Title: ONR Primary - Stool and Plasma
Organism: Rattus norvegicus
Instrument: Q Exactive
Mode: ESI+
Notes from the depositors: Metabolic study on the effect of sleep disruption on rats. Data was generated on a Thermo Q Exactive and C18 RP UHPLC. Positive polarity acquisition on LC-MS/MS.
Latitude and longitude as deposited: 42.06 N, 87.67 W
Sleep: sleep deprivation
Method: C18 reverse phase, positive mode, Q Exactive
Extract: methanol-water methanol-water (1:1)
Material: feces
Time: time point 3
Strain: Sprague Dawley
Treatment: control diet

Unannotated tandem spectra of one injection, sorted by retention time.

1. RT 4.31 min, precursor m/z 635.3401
140.0685 (10), 148.0734 (16), 202.0839 (37), 204.0629 (14), 206.0790 (15), 327.1686 (14), 331.1627 (100), 332.1669 (9)

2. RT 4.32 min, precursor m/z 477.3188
93.0703 (7), 107.0857 (6), 119.0856 (7), 124.0426 (10), 169.0503 (9), 225.1631 (8), 244.2938 (7), 302.8113 (8), 333.2239 (6), 477.3234 (100)

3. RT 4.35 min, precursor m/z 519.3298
54.0757 (14), 67.8914 (14), 106.1199 (17), 208.1117 (21), 237.2506 (20), 252.0675 (23), 456.3078 (75), 488.0407 (20), 496.3573 (20), 519.3317 (100)

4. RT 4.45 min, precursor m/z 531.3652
110.0718 (5), 132.9112 (6), 156.0769 (14), 157.0810 (5), 180.1028 (4), 340.6663 (4), 531.3705 (100)

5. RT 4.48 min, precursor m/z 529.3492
219.1017 (7), 243.0222 (5), 271.2063 (7), 331.0797 (6), 332.0828 (6), 333.0881 (14), 345.2393 (9), 361.2343 (13), 445.2910 (6), 529.3548 (100)

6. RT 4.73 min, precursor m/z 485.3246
75.0271 (13), 77.0227 (25), 95.0861 (13), 107.0857 (15), 109.1016 (16), 133.1008 (12), 159.1164 (14), 161.1328 (13), 467.2765 (17), 485.3260 (100)

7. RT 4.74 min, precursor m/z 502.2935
85.0653 (3), 95.0856 (4), 106.8509 (3), 320.7370 (3), 442.9361 (4), 502.2949 (100)

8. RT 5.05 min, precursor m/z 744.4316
119.0490 (9), 147.0443 (100), 148.0471 (31), 148.0738 (15), 202.0838 (13), 221.0818 (9), 315.1660 (7), 452.2526 (21), 463.0997 (12), 652.6340 (8)

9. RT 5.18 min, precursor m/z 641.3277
212.0660 (33), 224.0660 (100), 225.0696 (5), 315.1682 (17), 337.1500 (64), 338.1523 (5), 349.1508 (10)

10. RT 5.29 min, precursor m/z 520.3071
57.9741 (3), 520.3052 (100)

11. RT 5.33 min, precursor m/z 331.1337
283.1306 (100), 284.1343 (9), 331.1341 (61)

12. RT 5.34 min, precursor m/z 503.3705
95.0859 (8), 107.0856 (5), 119.0862 (10), 184.1626 (6), 220.7929 (6), 329.3945 (6), 441.3342 (11), 461.1606 (6), 503.3689 (100)

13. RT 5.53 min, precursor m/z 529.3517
63.9624 (6), 122.1568 (5), 140.0683 (100), 141.0720 (6), 186.8543 (6), 329.2103 (7), 377.2272 (6), 507.5176 (7), 511.3382 (9), 529.3555 (64)

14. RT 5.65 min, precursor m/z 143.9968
56.9656 (12), 70.0133 (7), 79.0185 (68), 84.9603 (100), 88.0237 (66), 97.0081 (8), 102.9708 (30), 120.9812 (12), 121.9665 (27), 122.0195 (85)

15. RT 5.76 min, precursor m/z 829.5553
435.2490 (12), 436.2520 (14), 437.2639 (100), 438.2684 (12)

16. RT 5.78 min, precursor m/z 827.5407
417.2390 (4), 435.2486 (100), 436.2521 (27), 437.2622 (19)

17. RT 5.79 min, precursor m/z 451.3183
60.0452 (18), 61.0405 (100), 213.1635 (4), 319.2417 (5), 337.2532 (21), 338.2541 (5), 355.2639 (46), 356.2675 (12), 373.2751 (13), 379.2996 (4)

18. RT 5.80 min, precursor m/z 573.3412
146.0577 (17), 148.0734 (23), 184.0738 (6), 202.0839 (100), 203.0869 (5), 281.1624 (5), 315.1678 (61), 316.1696 (5), 327.1681 (33), 573.3405 (9)

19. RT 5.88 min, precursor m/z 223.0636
93.0702 (15), 166.1982 (16), 223.0637 (100)

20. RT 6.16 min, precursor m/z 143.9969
56.9656 (15), 70.0135 (9), 79.0186 (86), 84.9603 (100), 88.0238 (90), 97.0292 (9), 102.9708 (27), 120.9812 (15), 121.9665 (36), 122.0196 (46)

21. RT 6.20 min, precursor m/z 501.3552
59.0473 (77), 79.0237 (82), 124.9234 (87), 128.1682 (90), 132.8235 (83), 260.7325 (100), 289.7614 (97)

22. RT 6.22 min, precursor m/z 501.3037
74.8969 (2), 114.8956 (2), 501.3028 (100)

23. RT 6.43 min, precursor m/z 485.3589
71.0863 (7), 85.1021 (3), 89.0603 (11), 133.0865 (5), 156.9154 (3), 165.0911 (6), 184.1933 (3), 247.2071 (5), 313.2754 (9), 485.3637 (100)

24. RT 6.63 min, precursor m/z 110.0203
67.0550 (17), 81.0705 (6), 87.0046 (100), 88.0047 (12), 96.0097 (16), 97.0101 (13)

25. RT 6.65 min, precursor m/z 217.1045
80.9484 (12), 107.0857 (8), 109.1015 (7), 121.1016 (10), 123.1152 (6), 133.1008 (8), 135.1168 (12), 157.0261 (19), 217.1044 (100)

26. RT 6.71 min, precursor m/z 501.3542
70.0371 (4), 71.0862 (4), 85.1018 (5), 89.0604 (5), 152.0145 (4), 172.7974 (4), 347.4226 (5), 501.3558 (100)

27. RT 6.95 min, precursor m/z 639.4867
217.0027 (5), 321.2118 (28), 339.2204 (100), 340.2260 (7), 357.2310 (76), 358.2357 (8), 375.2418 (11), 380.2509 (6), 600.0256 (4), 639.4896 (7)

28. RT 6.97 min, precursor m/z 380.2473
77.0467 (5), 137.1672 (5), 202.0704 (5), 250.8813 (5), 321.2109 (42), 339.2213 (100), 340.2211 (9), 357.2319 (61)

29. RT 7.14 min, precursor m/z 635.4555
337.2048 (33), 355.2157 (100), 356.2194 (8), 373.2265 (20), 378.2309 (4), 635.4540 (10)

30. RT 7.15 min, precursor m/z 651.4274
351.1604 (10), 353.1773 (24), 369.1696 (4), 371.1879 (100), 372.1895 (7), 466.3929 (4)
